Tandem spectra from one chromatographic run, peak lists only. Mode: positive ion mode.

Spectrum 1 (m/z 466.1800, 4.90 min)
104.119	58
184.087	286
448.350	537
449.166	999

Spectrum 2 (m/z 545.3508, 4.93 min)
355.256	187
485.321	635
487.201	472
488.308	645
489.190	577
501.124	240
509.346	350
510.359	224
527.357	999
528.267	396

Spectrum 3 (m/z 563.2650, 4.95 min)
449.312	57
451.275	64
503.298	102
505.316	114
507.224	999
518.871	62
544.716	87
545.393	180
546.399	57
554.080	65

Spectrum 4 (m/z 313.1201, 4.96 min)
83.085	491
175.010	254
225.220	111
227.176	168
253.118	186
257.121	818
267.187	214
271.265	205
277.204	114
295.217	999

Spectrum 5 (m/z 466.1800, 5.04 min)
104.107	500
184.074	999
337.025	59
393.087	475
448.283	141
449.150	79

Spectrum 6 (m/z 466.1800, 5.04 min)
104.100	63
184.084	115
448.345	469
449.169	999

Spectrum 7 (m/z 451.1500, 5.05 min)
165.031	163
260.993	591
261.996	279
262.997	327
331.131	999
377.093	388
387.194	520
394.090	203
395.102	915
433.155	496

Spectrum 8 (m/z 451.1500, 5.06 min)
387.195	278
393.346	226
394.132	684
395.055	999
433.158	253

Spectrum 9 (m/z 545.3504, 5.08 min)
383.259	258
415.372	248
450.334	270
462.021	271
485.126	847
488.193	752
489.138	999
503.081	310
527.241	894
528.099	449

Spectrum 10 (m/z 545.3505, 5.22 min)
305.235	437
411.324	320
444.899	270
478.249	999
485.258	552
486.025	259
497.778	339
527.517	479
528.323	277
535.967	265

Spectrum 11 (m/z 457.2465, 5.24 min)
156.078	999
157.121	213
250.955	314
325.280	175
369.246	149
397.130	362
421.295	146
438.301	186
439.253	642
440.307	237

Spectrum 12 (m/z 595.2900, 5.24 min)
117.010	131
425.113	156
481.176	999
539.228	290

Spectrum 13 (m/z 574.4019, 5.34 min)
488.475	131
497.270	233
507.512	334
514.351	178
516.225	167
539.338	273
556.278	613
557.350	999
565.475	229
574.402	637

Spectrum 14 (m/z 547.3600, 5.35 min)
487.258	999
488.457	191
489.212	107
491.274	153
498.787	134
511.331	117
528.494	155
529.373	824
530.334	867
541.078	442

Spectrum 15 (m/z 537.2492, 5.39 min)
181.026	93
282.051	44
369.183	999
447.172	150
479.193	68

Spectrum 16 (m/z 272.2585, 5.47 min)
88.102	8
100.061	179
104.131	9
240.236	8
254.216	177
255.125	68
272.255	999

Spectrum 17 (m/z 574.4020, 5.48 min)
471.190	491
488.505	291
497.325	297
516.506	274
539.414	329
556.399	728
557.386	999
565.414	279
566.265	244
574.403	886

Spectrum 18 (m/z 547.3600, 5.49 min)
487.228	764
488.349	213
489.350	178
499.181	72
503.281	121
511.258	105
515.386	71
529.245	999
530.344	770
538.316	112

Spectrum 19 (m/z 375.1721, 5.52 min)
263.047	471
319.110	999
375.173	597

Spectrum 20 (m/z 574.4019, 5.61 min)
471.032	373
481.404	360
487.367	430
497.269	284
514.331	278
516.159	244
539.261	521
556.345	573
557.252	999
565.749	356

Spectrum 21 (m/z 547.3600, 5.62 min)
431.239	74
487.232	999
488.336	270
489.337	68
511.261	73
528.754	122
529.401	800
530.421	719
538.123	764
538.927	313

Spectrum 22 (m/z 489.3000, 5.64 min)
320.114	122
321.118	111
375.142	42
375.177	51
376.176	613
377.179	999
433.243	178

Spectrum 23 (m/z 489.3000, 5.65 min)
376.185	77
377.199	114
431.347	56
432.306	457
433.240	999

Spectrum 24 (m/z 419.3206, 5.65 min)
133.084	47
162.111	225
163.117	469
190.084	61
191.090	884
192.096	999
209.122	674
372.310	41
373.316	86

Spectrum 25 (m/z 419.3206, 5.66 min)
163.128	56
191.106	152
192.108	127
208.219	132
209.108	999
372.302	76
373.282	108
400.339	185
401.287	267

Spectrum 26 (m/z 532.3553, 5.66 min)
319.110	45
375.173	999
431.235	856
487.298	316

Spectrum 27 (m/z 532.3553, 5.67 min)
431.252	219
487.281	999

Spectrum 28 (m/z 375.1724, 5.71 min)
263.047	467
319.110	999
375.173	594

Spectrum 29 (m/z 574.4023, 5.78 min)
367.174	124
488.449	122
497.503	180
516.520	164
525.027	490
539.375	296
544.612	169
546.192	112
556.430	999
557.352	502

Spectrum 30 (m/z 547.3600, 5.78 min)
475.159	93
487.326	180
488.276	42
529.327	131
530.365	79
538.218	999
538.894	318

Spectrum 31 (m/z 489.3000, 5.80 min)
319.110	47
320.113	136
321.116	106
375.173	94
376.176	571
377.179	999
431.221	43
433.242	169

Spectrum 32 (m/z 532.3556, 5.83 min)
431.221	223
487.269	985
515.348	999

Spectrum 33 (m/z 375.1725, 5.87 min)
263.047	463
319.110	999
375.173	576

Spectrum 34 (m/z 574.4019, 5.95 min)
481.167	999
481.894	348
487.326	540
488.376	595
497.336	297
521.356	129
539.314	191
556.484	406
557.361	707
565.307	278

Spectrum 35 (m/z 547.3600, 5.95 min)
358.980	76
431.195	94
432.317	128
475.363	61
487.375	771
488.419	629
529.385	638
530.414	512
538.303	999
538.977	334

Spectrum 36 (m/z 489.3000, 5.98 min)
165.925	54
263.041	166
290.962	64
320.112	220
321.116	203
367.883	55
376.176	668
377.179	999
430.925	56
433.242	120

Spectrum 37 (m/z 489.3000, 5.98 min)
376.198	63
377.202	94
431.275	45
432.344	450
433.276	999
471.358	187
472.337	292

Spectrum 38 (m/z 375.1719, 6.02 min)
263.047	472
319.110	999
375.173	582

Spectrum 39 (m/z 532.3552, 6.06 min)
431.239	216
487.279	999
515.344	60

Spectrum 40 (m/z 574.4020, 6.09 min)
466.958	49
473.724	132
481.144	999
481.902	430
524.832	53
539.401	43
556.409	51
557.426	83
565.546	89
574.400	131

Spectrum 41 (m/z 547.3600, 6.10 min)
299.233	62
469.203	101
479.266	138
487.341	999
488.313	322
511.110	77
513.224	104
529.426	470
530.461	835
538.661	207

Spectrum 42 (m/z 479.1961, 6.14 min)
339.213	121
367.071	50
369.159	86
391.135	77
423.156	999
423.922	42
447.186	569

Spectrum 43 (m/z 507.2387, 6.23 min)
400.035	294
400.782	60
406.177	111
414.827	999
447.132	81
449.222	72
489.306	109
490.276	65
498.901	170

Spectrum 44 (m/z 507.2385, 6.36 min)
400.159	253
414.804	79
419.367	96
448.415	73
449.167	195
461.319	118
477.115	105
489.242	197
497.976	199
498.907	999

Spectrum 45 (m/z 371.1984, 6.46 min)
83.105	62
101.058	44
159.015	508
165.026	77
211.092	89
215.061	999
315.133	60

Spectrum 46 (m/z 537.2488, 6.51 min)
281.156	95
433.311	113
477.288	244
479.162	999
493.350	67
501.289	111
518.406	83
519.321	334
520.164	228
528.246	599

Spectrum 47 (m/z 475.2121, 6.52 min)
114.066	134
120.996	72
213.054	51
217.027	43
251.046	68
289.087	61
307.109	358
363.172	999
419.237	81
434.124	99

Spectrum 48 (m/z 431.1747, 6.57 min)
215.141	162
241.191	156
271.211	356
279.074	153
319.040	172
335.180	936
353.145	55
375.108	999
395.231	87
413.292	97

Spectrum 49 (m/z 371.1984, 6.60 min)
83.040	56
101.106	43
159.011	472
165.032	105
211.008	71
215.037	999
315.120	70
353.174	85

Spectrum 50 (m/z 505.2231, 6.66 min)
445.285	67
449.204	52
487.312	470
488.282	999

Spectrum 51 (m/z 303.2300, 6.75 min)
179.130	46
195.132	50
215.138	48
243.191	78
245.171	83
247.146	67
257.223	233
267.222	113
275.192	92
285.183	999

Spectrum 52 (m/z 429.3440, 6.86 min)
191.176	50
270.257	57
318.809	114
341.034	82
369.186	93
371.267	999
373.206	42
397.348	42
411.345	223
412.379	49

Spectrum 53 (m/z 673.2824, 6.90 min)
198.993	61
331.086	162
387.150	195
505.095	222
561.158	999
617.220	688
673.283	121

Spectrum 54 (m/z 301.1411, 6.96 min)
100.076	45
240.233	24
255.211	11
259.170	14
273.222	17
283.206	38
301.143	999

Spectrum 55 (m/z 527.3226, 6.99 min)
191.104	471
388.343	44
398.125	409
454.078	372
467.129	73
469.254	53
508.603	41
510.156	999

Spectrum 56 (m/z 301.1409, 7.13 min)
167.077	163
231.193	108
240.251	177
241.202	130
243.118	78
245.209	71
255.182	273
259.194	87
273.213	320
283.129	999

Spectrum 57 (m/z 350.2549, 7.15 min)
143.044	60
144.110	58
171.096	999
218.148	913
305.261	51
332.204	97
333.255	78

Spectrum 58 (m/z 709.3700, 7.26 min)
481.223	271
579.463	200
624.515	191
649.349	487
651.493	657
664.733	218
665.623	562
666.588	343
691.453	999
692.470	468

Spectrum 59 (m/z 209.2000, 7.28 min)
135.081	52
139.168	270
149.012	572
151.135	76
153.162	89
163.076	70
167.110	445
173.114	41
181.138	61
191.080	999

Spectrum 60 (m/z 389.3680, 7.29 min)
132.121	34
133.128	676
162.143	379
179.170	332
298.305	30
325.316	48
343.326	34
371.359	31
372.342	88
389.368	999

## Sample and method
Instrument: LTQ Velos ETD
Study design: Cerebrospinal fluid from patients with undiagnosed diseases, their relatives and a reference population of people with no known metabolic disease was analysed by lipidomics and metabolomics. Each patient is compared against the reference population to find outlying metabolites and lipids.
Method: LC-MS/MS lipidomics, positive mode
Run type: pooled QC
Data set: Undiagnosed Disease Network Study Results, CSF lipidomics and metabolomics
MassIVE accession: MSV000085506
